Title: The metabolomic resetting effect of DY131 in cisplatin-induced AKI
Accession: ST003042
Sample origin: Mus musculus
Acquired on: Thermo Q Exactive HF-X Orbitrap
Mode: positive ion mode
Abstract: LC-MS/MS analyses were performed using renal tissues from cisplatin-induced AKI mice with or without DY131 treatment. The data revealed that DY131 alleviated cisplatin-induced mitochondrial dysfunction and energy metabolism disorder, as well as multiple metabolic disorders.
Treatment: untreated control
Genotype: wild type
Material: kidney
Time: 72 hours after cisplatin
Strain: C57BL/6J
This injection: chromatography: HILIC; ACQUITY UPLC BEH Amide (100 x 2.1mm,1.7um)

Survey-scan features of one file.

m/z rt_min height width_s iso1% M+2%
97.1 3.42 1.1e5 15 - -
450.8 3.42 8.5e4 4 - -
141.1 3.42 7.2e4 16 - -
98.1 3.42 6.2e4 33 - -
228.1 3.42 6.2e4 5 - -
127.1 3.42 6.1e4 12 - -
200.1 3.42 4.4e4 6 - -
211.1 3.44 2.0e5 13 - -
462.4 3.44 1.1e5 5 - -
727.6 3.44 7.9e4 6 - -
237.2 3.44 7.0e4 23 - -
236.1 3.44 5.1e4 9 - -
156.1 3.45 1.2e5 5 - -
244.2 3.45 1.2e5 6 - -
328.2 3.45 9.6e4 19 - -
225.1 3.45 6.0e4 8 - -
436.4 3.47 2.7e5 4 - -
717.6 3.47 2.1e5 5 - -
271.1 3.47 1.2e5 6 - -
207.2 3.47 6.2e4 8 - -
99.0 3.48 3.2e5 25 - -
722.5 3.48 3.2e5 5 - -
140.0 3.48 2.9e5 18 - -
86.1 3.48 2.7e5 34 - -
741.5 3.48 2.2e5 6 62 -
723.0 3.48 2.1e5 5 - -
392.3 3.48 1.6e5 4 - -
434.3 3.48 1.6e5 4 - -
721.5 3.50 1.9e5 5 - -
390.8 3.50 1.8e5 5 - -
412.3 3.50 1.2e5 5 - -
740.5 3.50 8.4e4 14 - -
383.8 3.50 7.9e4 5 - -
183.0 3.51 3.5e5 5 - -
144.0 3.51 3.3e5 5 - -
860.6 3.51 3.1e5 5 - -
122.5 3.51 1.5e5 15 - -
862.6 3.51 9.4e4 5 - -
528.2 3.53 3.1e5 5 - -
83.1 3.53 2.2e5 10 - -
508.4 3.53 2.0e5 5 - -
608.5 3.54 1.8e5 5 - -
312.1 3.54 1.2e5 4 - -
180.1 3.54 1.0e5 18 - -
344.3 3.56 2.6e5 4 - -
300.1 3.56 2.5e5 4 - -
813.7 3.56 1.9e5 4 - -
177.1 3.56 1.0e5 8 - -
209.1 3.56 6.1e4 7 - -
504.3 3.57 2.5e5 9 - -
609.5 3.57 2.4e5 3 - -
240.2 3.57 1.4e5 4 - -
118.1 3.57 7.8e4 8 - -
258.2 3.57 7.1e4 6 - -
783.6 3.59 9.0e4 5 - -
856.5 3.59 7.2e4 5 - -
885.5 3.60 2.1e5 4 - -
195.1 3.60 1.6e5 4 - -
120.1 3.60 1.3e5 5 - -
859.5 3.62 3.5e5 5 - -
719.6 3.62 1.9e5 4 - -
333.1 3.62 1.8e5 12 - -
834.5 3.63 2.3e5 5 64 -
721.6 3.63 1.7e5 4 - -
462.3 3.65 2.5e5 5 - -
130.1 3.65 2.1e5 4 - -
280.1 3.65 6.4e4 8 - -
91.1 3.65 5.5e4 11 - -
204.1 3.66 1.0e5 7 - -
231.2 3.66 9.1e4 4 - -
575.5 3.68 3.0e5 8 - -
337.2 3.68 1.4e5 6 - -
264.1 3.68 6.7e4 6 - -
1019.7 3.69 2.5e5 5 69 -
274.2 3.69 2.0e5 4 - -
132.1 3.69 1.5e5 5 - -
444.4 3.71 2.9e5 4 - -
604.5 3.72 1.6e5 11 57 -
245.1 3.72 9.2e4 4 - -
80.0 3.72 7.8e4 6 - -
760.5 3.74 2.2e5 5 53 -
762.5 3.74 2.0e5 5 59 -
384.3 3.74 1.8e5 3 - -
506.4 3.75 3.1e5 5 - -
577.5 3.75 1.6e5 6 - -
576.5 3.75 1.5e5 6 - -
216.1 3.75 1.4e5 6 - -
311.1 3.75 6.0e4 4 - -
87.1 3.77 3.5e5 12 - -
339.3 3.77 1.9e5 4 - -
414.3 3.78 3.2e5 4 - -
173.1 3.78 5.2e4 7 - -
119.0 3.78 2.7e4 4 - -
254.1 3.80 9.0e4 5 - -
356.1 3.80 6.3e4 6 - -
209.1 3.80 3.8e4 9 - -
253.2 3.80 3.7e4 7 - -
149.1 3.80 2.9e4 6 - -
172.1 3.80 1.8e4 6 - -
313.3 3.81 3.3e5 4 - -
